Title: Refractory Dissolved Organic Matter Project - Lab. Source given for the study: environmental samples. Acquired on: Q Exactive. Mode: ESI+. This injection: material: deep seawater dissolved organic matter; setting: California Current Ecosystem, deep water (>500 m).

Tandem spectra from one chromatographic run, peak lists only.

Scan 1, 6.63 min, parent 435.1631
Dominant [> 70 %]: [435.1579]
Trace [≤ 10 %]: [315.1237 343.1239 343.1496 357.1350 357.1682 375.1421 391.1715 403.1323 417.1944]

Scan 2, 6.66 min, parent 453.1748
Dominant [> 70 %]: [453.1721]
Trace [≤ 10 %]: [269.1164 315.1230 329.1392 343.1187 361.1296 375.1400 393.1573 421.1457 435.1807]

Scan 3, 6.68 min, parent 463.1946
Dominant [> 70 %]: [385.1656 431.1747 445.1850]
Major [30–70 %]: [311.1270 325.1414 343.1166 343.1550 403.1767 419.1600 431.1301]

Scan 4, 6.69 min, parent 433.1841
Dominant [> 70 %]: [433.1880]
Trace [≤ 10 %]: [313.1419 327.1576 341.1369 355.1530 373.1229 373.1639 387.1790 401.1615 415.1707]

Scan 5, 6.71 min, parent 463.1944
Dominant [> 70 %]: [431.1708]
Major [30–70 %]: [343.1552 357.1686 371.1487 385.1657 403.1776 419.1593 419.2133 445.1811]

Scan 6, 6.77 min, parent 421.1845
Dominant [> 70 %]: [421.1899]
Minor [10–30 %]: [343.1546 361.1678 389.1631]
Trace [≤ 10 %]: [283.1333 301.1443 311.1288 315.1593 329.1399 403.1726]

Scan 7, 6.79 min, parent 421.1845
Dominant [> 70 %]: [421.1892]
Minor [10–30 %]: [329.1402 343.1555 361.1650]
Trace [≤ 10 %]: [283.1325 301.1450 311.1295 325.1450 389.1599 403.1725]

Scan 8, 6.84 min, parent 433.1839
Dominant [> 70 %]: [433.1876]
Trace [≤ 10 %]: [295.1327 313.1435 327.1597 341.1390 355.1540 373.1660 387.1809 401.1598 415.1701]

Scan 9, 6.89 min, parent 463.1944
Dominant [> 70 %]: [403.1737 431.1705]
Major [30–70 %]: [325.1425 339.1577 343.1537 353.1372 357.1712 371.1486 419.1593 445.1811]

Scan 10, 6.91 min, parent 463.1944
Dominant [> 70 %]: [325.1421 343.1544 371.1496 385.1657 403.1754 419.1579 419.2107 431.1327 431.1781]
Major [30–70 %]: [445.1789]

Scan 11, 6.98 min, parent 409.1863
Dominant [> 70 %]: [271.1320 289.1417 299.1264 317.1384 331.1536 349.1695 359.1479 377.1591]
Major [30–70 %]: [289.1064 317.1015]

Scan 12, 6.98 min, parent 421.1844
Dominant [> 70 %]: [421.1887]
Minor [10–30 %]: [329.1381 343.1537 361.1652 389.1582]
Trace [≤ 10 %]: [283.1320 301.1426 311.1268 315.1584 403.1734]

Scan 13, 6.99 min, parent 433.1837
Dominant [> 70 %]: [433.1866]
Trace [≤ 10 %]: [295.1334 313.1443 327.1232 327.1599 341.1397 355.1548 373.1652 401.1597 415.1693]

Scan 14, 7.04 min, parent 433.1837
Dominant [> 70 %]: [433.1865]
Trace [≤ 10 %]: [295.1322 313.1438 327.1594 341.1390 341.1745 355.1543 373.1656 401.1581 415.1727]

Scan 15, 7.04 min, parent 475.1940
Dominant [> 70 %]: [475.1969]
Trace [≤ 10 %]: [337.1419 341.1383 355.1532 365.1381 383.1496 397.2055 415.1728 443.1691 457.1751]

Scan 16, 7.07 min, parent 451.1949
Dominant [> 70 %]: [313.1419 331.1534 341.1366 359.1483 373.1623 391.1773 419.1710]
Major [30–70 %]: [285.1111 285.1456 299.1262]

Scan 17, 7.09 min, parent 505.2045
Dominant [> 70 %]: [505.2104]
Trace [≤ 10 %]: [367.1526 427.1769 443.2064 445.1852 461.1810 461.2198 473.1839 487.2016 487.2446]

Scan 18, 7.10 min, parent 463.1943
Dominant [> 70 %]: [353.1392 371.1471 403.1769 431.1715 445.1784]
Major [30–70 %]: [287.1275 297.1494 325.1438 385.1614 389.1602]

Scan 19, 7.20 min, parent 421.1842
Dominant [> 70 %]: [421.1869]
Minor [10–30 %]: [343.1544 389.1599]
Trace [≤ 10 %]: [283.1325 301.1434 311.1277 315.1590 329.1389 361.1651 403.1708]

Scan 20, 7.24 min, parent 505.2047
Dominant [> 70 %]: [505.2091]
Trace [≤ 10 %]: [311.1276 353.1378 367.1535 413.1623 429.1900 445.1881 461.2162 473.1809 487.2391]

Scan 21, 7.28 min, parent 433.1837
Dominant [> 70 %]: [433.1838]
Trace [≤ 10 %]: [295.1331 313.1447 327.1597 341.1392 341.1757 355.1548 373.1661 401.1575 415.1703]

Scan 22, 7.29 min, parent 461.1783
Dominant [> 70 %]: [461.1721]
Trace [≤ 10 %]: [341.1775 355.1533 369.1683 383.1868 401.1558 401.2014 417.1845 429.1466 443.2061]

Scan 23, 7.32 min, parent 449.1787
Dominant [> 70 %]: [449.1751]
Trace [≤ 10 %]: [311.1278 329.1388 343.1546 353.1755 357.1328 357.1667 371.1850 389.1565 417.1477]

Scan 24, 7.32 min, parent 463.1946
Dominant [> 70 %]: [431.1700]
Major [30–70 %]: [311.1295 325.1448 339.1602 343.1555 353.1392 371.1463 385.1666 403.1703 419.2059]

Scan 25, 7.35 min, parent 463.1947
Dominant [> 70 %]: [463.1989]
Trace [≤ 10 %]: [325.1437 343.1546 353.1390 371.1499 385.1624 403.1723 419.2064 431.1704 445.1780]

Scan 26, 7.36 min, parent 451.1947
Dominant [> 70 %]: [299.1259 313.1415 327.1218 331.1530 341.1365 355.1530 359.1473 373.1643 419.1699]
Major [30–70 %]: [433.1869]

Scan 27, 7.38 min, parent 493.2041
Dominant [> 70 %]: [461.1831]
Major [30–70 %]: [295.1322 323.1267 337.1414 341.1381 355.1521 383.1457 401.1565 433.1929 475.1956]

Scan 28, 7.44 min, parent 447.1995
Dominant [> 70 %]: [327.1578 355.1533 369.1689 387.1801 415.1764]
Major [30–70 %]: [295.1321 309.1468 327.1212 337.1418 429.1866]

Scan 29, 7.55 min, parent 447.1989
Dominant [> 70 %]: [309.1483 313.1436 341.1745 355.1542 369.1699 387.1808 415.1755 429.1846]
Major [30–70 %]: [323.1641 337.1429]

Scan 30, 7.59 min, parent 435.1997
Dominant [> 70 %]: [297.1154 297.1425 315.1592 325.1438 343.1545 357.1709 375.1806 403.1757]
Major [30–70 %]: [375.1416 417.1895]

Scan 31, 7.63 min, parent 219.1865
Dominant [> 70 %]: [219.1866]
Trace [≤ 10 %]: [219.0813 219.1198]

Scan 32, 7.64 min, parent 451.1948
Dominant [> 70 %]: [451.1990]
Trace [≤ 10 %]: [271.1312 299.1270 313.1420 327.1211 341.1365 359.1484 373.1650 391.1767 419.1703]

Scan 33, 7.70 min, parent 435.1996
Dominant [> 70 %]: [343.1552 357.1711 375.1816 403.1758]
Major [30–70 %]: [297.1487 315.1255 315.1548 329.1390 375.1421 385.1664]

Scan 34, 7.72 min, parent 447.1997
Dominant [> 70 %]: [447.2059]
Trace [≤ 10 %]: [295.1330 309.1480 327.1221 327.1597 341.1746 355.1542 369.1701 387.1801 415.1729]

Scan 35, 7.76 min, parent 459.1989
Dominant [> 70 %]: [459.2025]
Trace [≤ 10 %]: [321.1480 339.1589 353.1760 367.1544 381.1697 399.1805 415.2121 427.1724 441.2311]

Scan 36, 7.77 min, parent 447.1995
Dominant [> 70 %]: [447.2056]
Trace [≤ 10 %]: [309.1506 327.1253 327.1610 341.1397 355.1561 369.1711 387.1774 415.1779 429.1841]

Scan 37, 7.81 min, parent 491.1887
Dominant [> 70 %]: [491.1934]
Trace [≤ 10 %]: [339.1231 353.1755 371.1505 371.1862 381.1708 413.1974 447.1943 459.1645 459.2115]

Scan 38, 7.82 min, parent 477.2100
Dominant [> 70 %]: [445.1877]
Major [30–70 %]: [325.1447 339.1601 353.1400 357.1715 367.1548 385.1681 399.1777 417.1943 459.1947]

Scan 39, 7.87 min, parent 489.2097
Dominant [> 70 %]: [489.2141]
Trace [≤ 10 %]: [203.1054 337.1430 351.1581 379.1555 383.1867 429.1891 445.2228 457.1884 471.1899]

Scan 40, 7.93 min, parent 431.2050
Dominant [> 70 %]: [339.1593 353.1748 371.1483 371.1852 399.1820]
Major [30–70 %]: [325.1795 339.1218 387.1783 399.1360 413.1913]

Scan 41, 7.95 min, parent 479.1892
Dominant [> 70 %]: [479.1834]
Trace [≤ 10 %]: [173.0942 313.1426 327.1215 341.1352 341.1731 387.1438 419.1708 435.1979 447.1578]

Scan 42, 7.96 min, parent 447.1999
Dominant [> 70 %]: [447.2037]
Trace [≤ 10 %]: [327.1572 337.1426 341.1736 355.1534 369.1685 373.1652 387.1810 415.1743 429.1859]

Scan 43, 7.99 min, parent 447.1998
Dominant [> 70 %]: [447.2032]
Trace [≤ 10 %]: [309.1483 327.1212 327.1580 337.1430 341.1737 355.1537 369.1685 387.1800 415.1746]

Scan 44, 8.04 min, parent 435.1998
Dominant [> 70 %]: [435.2047]
Trace [≤ 10 %]: [297.1503 315.1248 315.1607 325.1455 339.1605 343.1555 357.1718 375.1819 403.1749]

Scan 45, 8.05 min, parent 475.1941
Dominant [> 70 %]: [475.1886]
Trace [≤ 10 %]: [309.1482 337.1430 341.1383 397.1999 415.1718 431.2034 443.1632 443.2173 457.2283]

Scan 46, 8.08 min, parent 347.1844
Dominant [> 70 %]: [347.1873]
Major [30–70 %]: [255.1734 301.1788]
Minor [10–30 %]: [183.1164 227.1059 283.1682 287.1255 287.1632 315.1602 329.1762]

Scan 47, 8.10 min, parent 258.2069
Dominant [> 70 %]: [214.0404 238.0402 242.0351]
Major [30–70 %]: [190.0404 222.0456 228.0567]
Minor [10–30 %]: [114.0906 218.0354 243.1154 250.0386]

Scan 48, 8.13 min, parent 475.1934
Dominant [> 70 %]: [475.1876]
Trace [≤ 10 %]: [309.1486 337.1436 341.1746 383.1465 383.1848 415.1735 431.2000 443.1625 457.2248]

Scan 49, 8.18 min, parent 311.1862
Dominant [> 70 %]: [237.1112]
Major [30–70 %]: [209.1164]
Minor [10–30 %]: [255.1216]
Trace [≤ 10 %]: [181.0488 251.1065 251.1434 293.1747]

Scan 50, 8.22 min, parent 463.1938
Dominant [> 70 %]: [463.1907]
Trace [≤ 10 %]: [283.1314 311.1267 311.1638 325.1429 343.1546 353.1372 371.1904 403.1735 431.1643]

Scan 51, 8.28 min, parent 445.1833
Dominant [> 70 %]: [445.1777]
Trace [≤ 10 %]: [325.1444 325.1815 353.1748 367.1917 385.1628 385.2025 413.1517 413.2016 416.2015]

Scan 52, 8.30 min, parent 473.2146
Dominant [> 70 %]: [473.2213]
Trace [≤ 10 %]: [307.1330 335.1634 353.1748 363.1604 381.1699 395.1836 413.1964 429.2271 441.1908]

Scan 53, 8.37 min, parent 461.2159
Dominant [> 70 %]: [429.1897]
Major [30–70 %]: [323.1647 341.1767 351.1594 355.1535 355.1913 369.1707 383.1856 387.1818 401.1967]

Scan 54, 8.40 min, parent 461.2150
Dominant [> 70 %]: [341.1744 351.1590 383.1865 429.1901]
Major [30–70 %]: [309.1493 323.1641 327.1588 369.1712 401.1980 443.2010]

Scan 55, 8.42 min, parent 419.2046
Dominant [> 70 %]: [419.2098]
Minor [10–30 %]: [387.1812]
Trace [≤ 10 %]: [247.0936 281.1527 299.1614 309.1483 327.1593 341.1748 359.1864 401.1941]

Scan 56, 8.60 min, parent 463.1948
Dominant [> 70 %]: [403.1706 431.1586 431.2130]
Major [30–70 %]: [311.1282 325.1449 343.1547 353.1747 371.1835 385.2023 427.1725]

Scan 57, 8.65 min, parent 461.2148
Dominant [> 70 %]: [461.2199]
Trace [≤ 10 %]: [309.1460 323.1622 327.1576 337.1783 341.1736 369.1684 383.1847 383.2196 429.1871]

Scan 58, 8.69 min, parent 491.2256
Dominant [> 70 %]: [459.2034]
Major [30–70 %]: [161.0956 339.1591 353.1754 367.1550 381.1707 385.2014 399.1811 431.2069 480.0012]

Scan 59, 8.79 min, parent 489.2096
Dominant [> 70 %]: [147.1159 411.2172 445.2155 457.1846 457.2304 480.0033]
Major [30–70 %]: [203.1060 271.1328 365.1732 383.1842]

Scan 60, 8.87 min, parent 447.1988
Dominant [> 70 %]: [447.1951]
Trace [≤ 10 %]: [327.1585 337.1417 341.1734 355.1531 369.1668 369.2075 387.1759 415.1687 415.2184]

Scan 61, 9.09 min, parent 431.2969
Dominant [> 70 %]: [431.2948]
Trace [≤ 10 %]: [311.1643 325.1810 339.1594 353.1788 353.2124 357.1678 371.1833 399.1764 399.2168]

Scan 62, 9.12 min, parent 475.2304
Dominant [> 70 %]: [475.2363]
Trace [≤ 10 %]: [267.1382 323.1648 355.1913 365.1760 383.1884 431.2426 439.2123 443.2060 457.2259]

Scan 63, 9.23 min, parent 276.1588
Dominant [> 70 %]: [276.1586]
Major [30–70 %]: [276.0927]
Minor [10–30 %]: [275.9991]
Trace [≤ 10 %]: [275.0806]

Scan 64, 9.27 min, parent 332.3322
Dominant [> 70 %]: [332.3300]
Minor [10–30 %]: [240.2679]
Trace [≤ 10 %]: [58.0648 91.0537 92.0570 241.2713]

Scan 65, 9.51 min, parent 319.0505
Dominant [> 70 %]: [319.0501]
Trace [≤ 10 %]: [223.1100 241.1217 259.1310 259.1686 277.0035 278.0391 287.1627 291.1366 296.0498]

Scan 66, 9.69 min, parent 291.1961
Dominant [> 70 %]: [249.1838]
Major [30–70 %]: [291.1960]
Trace [≤ 10 %]: [231.1352 235.0690 249.1502 259.1672 263.1441 271.0168 281.0378 285.0327]

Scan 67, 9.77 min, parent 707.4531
Dominant [> 70 %]: [707.4532]
Trace [≤ 10 %]: [174.8193 296.2952 652.6555]

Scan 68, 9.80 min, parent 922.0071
Dominant [> 70 %]: [922.0060]
Minor [10–30 %]: [565.9627 677.9753 789.9868]
Trace [≤ 10 %]: [321.9288 433.9437 453.9505 766.7134]

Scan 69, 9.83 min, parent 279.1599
Dominant [> 70 %]: [149.0228]
Minor [10–30 %]: [251.1422]
Trace [≤ 10 %]: [167.0329 190.0496 219.1002 222.1035 223.1110 233.1332 237.1263 247.1324]

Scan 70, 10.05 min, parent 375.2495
Dominant [> 70 %]: [375.2495]
Trace [≤ 10 %]: [163.0744 165.0898 241.1219 283.1698 311.1269 315.1977 319.0161 343.1915 360.0003]

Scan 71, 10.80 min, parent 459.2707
Dominant [> 70 %]: [459.2673]
Trace [≤ 10 %]: [73.0466 107.9768 127.1216 143.1631 215.1093 302.0521 361.9861 368.2317 422.9691]

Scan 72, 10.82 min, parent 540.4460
Dominant [> 70 %]: [89.0588 133.0038 133.0841]
Major [30–70 %]: [202.9835 251.2503 413.0778 426.2710 477.2416 535.7693 537.5150]

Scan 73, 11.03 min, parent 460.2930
Dominant [> 70 %]: [141.1210 158.8904 206.2469 222.8849 291.2171 310.1199 342.9669 443.9063 446.7346 453.9476]

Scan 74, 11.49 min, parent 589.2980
Dominant [> 70 %]: [589.2969]
Trace [≤ 10 %]: [469.3481 470.3513 509.3401]

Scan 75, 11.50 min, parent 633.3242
Dominant [> 70 %]: [633.3225]
Trace [≤ 10 %]: [513.3739 514.3773 553.3647]

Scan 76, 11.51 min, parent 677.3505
Dominant [> 70 %]: [677.3490]
Trace [≤ 10 %]: [557.3995 558.4027]

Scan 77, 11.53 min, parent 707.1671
Dominant [> 70 %]: [707.1755]
Major [30–70 %]: [73.9982 149.9965 176.0875 251.0532 470.2382 576.1141 646.9723 690.5068 695.8378]

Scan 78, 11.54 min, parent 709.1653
Dominant [> 70 %]: [709.1644]
Trace [≤ 10 %]: [67.9658 121.1563 254.1838 255.9646 325.2270 348.8203 506.3976 592.3782 651.1105]

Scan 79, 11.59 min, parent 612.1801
Dominant [> 70 %]: [357.0663]
Major [30–70 %]: [91.0567 239.0939 299.0603 301.0578 355.0684 356.0691]
Minor [10–30 %]: [167.0546 241.0909 285.0080]

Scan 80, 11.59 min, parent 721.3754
Dominant [> 70 %]: [721.3736]
Major [30–70 %]: [371.1607 373.1599]
Minor [10–30 %]: [372.1644]
Trace [≤ 10 %]: [112.0317 389.1731 413.1956 414.1870 601.4317 649.6191]

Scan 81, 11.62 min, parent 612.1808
Dominant [> 70 %]: [357.0664]
Major [30–70 %]: [91.0567 167.0547 239.0939 299.0605 301.0580 355.0684 356.0690]
Minor [10–30 %]: [241.0907 375.0771]

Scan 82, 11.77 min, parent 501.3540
Dominant [> 70 %]: [501.3548]
Minor [10–30 %]: [385.1771]
Trace [≤ 10 %]: [128.8374 142.9386 280.1269 368.0201 425.2327 445.2949 464.1884 482.1985]

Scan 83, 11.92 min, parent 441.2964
Dominant [> 70 %]: [441.2986]
Minor [10–30 %]: [315.1554]
Trace [≤ 10 %]: [122.9223 136.1413 171.0031 185.0294 189.0142 324.3265 329.1716 334.6899]

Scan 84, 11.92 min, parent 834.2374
Dominant [> 70 %]: [239.0941 299.0607 355.0688]
Major [30–70 %]: [167.0548 300.0614 301.0585 356.0694 357.0669 359.0275 361.0259]

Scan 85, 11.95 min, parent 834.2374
Dominant [> 70 %]: [239.0940 299.0607 355.0686]
Major [30–70 %]: [91.0568 167.0548 300.0613 301.0586 356.0688 357.0667 359.0272]

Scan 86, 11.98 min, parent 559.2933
Dominant [> 70 %]: [559.2930]
Trace [≤ 10 %]: [385.1799]

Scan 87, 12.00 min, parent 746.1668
Dominant [> 70 %]: [167.0548 239.0941 299.0606 420.9916]
Major [30–70 %]: [91.0568 114.0728 300.0614 301.0584 418.9937 419.9942]

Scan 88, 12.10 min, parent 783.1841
Dominant [> 70 %]: [783.1825]
Trace [≤ 10 %]: [59.9566 94.0665 149.9954 152.0240 207.1312 330.3214 525.4784 555.2246 633.3662]

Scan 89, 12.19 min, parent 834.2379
Dominant [> 70 %]: [239.0941 299.0606 355.0685]
Major [30–70 %]: [167.0548 300.0616 301.0580 356.0693 357.0664 359.0267]
Minor [10–30 %]: [361.0249]

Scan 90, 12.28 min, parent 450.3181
Dominant [> 70 %]: [360.3222 450.3174]
Minor [10–30 %]: [358.3067]
Trace [≤ 10 %]: [376.3164 404.3123]

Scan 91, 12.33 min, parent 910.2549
Dominant [> 70 %]: [239.0938 359.0273 361.0240]
Major [30–70 %]: [91.0568 167.0547 299.0604 301.0588 355.0694 357.0663 360.0270]

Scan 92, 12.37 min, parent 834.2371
Dominant [> 70 %]: [239.0940 299.0604]
Major [30–70 %]: [167.0546 300.0612 301.0579 355.0683 356.0695 357.0672 359.0270]
Minor [10–30 %]: [225.0412]

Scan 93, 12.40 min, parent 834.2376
Dominant [> 70 %]: [239.0941 299.0603]
Major [30–70 %]: [167.0547 300.0610 301.0581 355.0684 356.0686 357.0663 359.0276]
Minor [10–30 %]: [225.0414]

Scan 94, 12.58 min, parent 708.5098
Dominant [> 70 %]: [495.2635 551.3256]
Minor [10–30 %]: [439.2024 607.3887]
Trace [≤ 10 %]: [175.9194 227.2000 278.9645 283.2645 646.1142 696.6956]

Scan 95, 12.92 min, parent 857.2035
Dominant [> 70 %]: [857.2018]
Trace [≤ 10 %]: [100.0352 132.1179 149.9935 403.2868 405.1169 484.9439 591.4488 841.1938 855.2179]

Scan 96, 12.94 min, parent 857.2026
Dominant [> 70 %]: [857.2015]
Trace [≤ 10 %]: [85.0163 95.9293 107.0256 302.9915 312.7737 346.4001 840.1988 843.1725 855.2181]

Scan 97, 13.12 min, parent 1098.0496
Dominant [> 70 %]: [560.5174]
Major [30–70 %]: [559.5125 561.5206]
Trace [≤ 10 %]: [144.8840 170.0928 329.8206 451.3833 570.2794 743.1781 908.3624]

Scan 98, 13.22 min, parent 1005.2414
Dominant [> 70 %]: [1005.2358]
Minor [10–30 %]: [373.9228]
Trace [≤ 10 %]: [70.0971 91.8851 129.9578 182.8484 845.1035]

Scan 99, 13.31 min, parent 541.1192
Dominant [> 70 %]: [541.1182]
Trace [≤ 10 %]: [155.0728 193.8304 206.2467 256.2634 311.2946 331.3189 337.1394 420.5036 497.5098]

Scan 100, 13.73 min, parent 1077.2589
Dominant [> 70 %]: [1077.2573]
Trace [≤ 10 %]: [233.1962 316.0015 317.1830 378.2529 524.5721 594.1847 706.5461 758.4557 800.0082]

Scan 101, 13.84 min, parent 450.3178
Dominant [> 70 %]: [360.3223 450.3176]
Minor [10–30 %]: [358.3067]
Trace [≤ 10 %]: [376.3174 404.3112]

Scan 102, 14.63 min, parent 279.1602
Dominant [> 70 %]: [149.0224]
Major [30–70 %]: [279.1590]
Minor [10–30 %]: [93.9499 118.0110 189.8195 191.1042 205.0842 219.0988 233.1155 255.8796]

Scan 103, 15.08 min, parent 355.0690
Dominant [> 70 %]: [91.0568 285.0084 355.0682]
Major [30–70 %]: [114.0726 268.9772 303.0194]
Minor [10–30 %]: [286.9875]
Trace [≤ 10 %]: [73.0464 304.9967 339.0367]

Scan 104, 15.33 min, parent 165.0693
Dominant [> 70 %]: [165.0691]
Trace [≤ 10 %]: [109.0640 109.1006 119.0849 123.0428 123.0797 137.0587 137.0953 141.0648 147.0796]

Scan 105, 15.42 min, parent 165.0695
Dominant [> 70 %]: [165.0691]
Trace [≤ 10 %]: [119.0855 123.0800 130.0531 137.0589 137.0958 141.0656 147.0804]

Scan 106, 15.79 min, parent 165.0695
Dominant [> 70 %]: [165.0690]
Trace [≤ 10 %]: [109.0642 109.1007 119.0848 123.0799 137.0593 137.0959 141.0646 147.0427 147.0791]

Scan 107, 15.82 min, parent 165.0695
Dominant [> 70 %]: [165.0691]
Trace [≤ 10 %]: [105.0693 109.0644 109.1007 119.0848 123.0436 123.0799 137.0591 137.0954 147.0791]
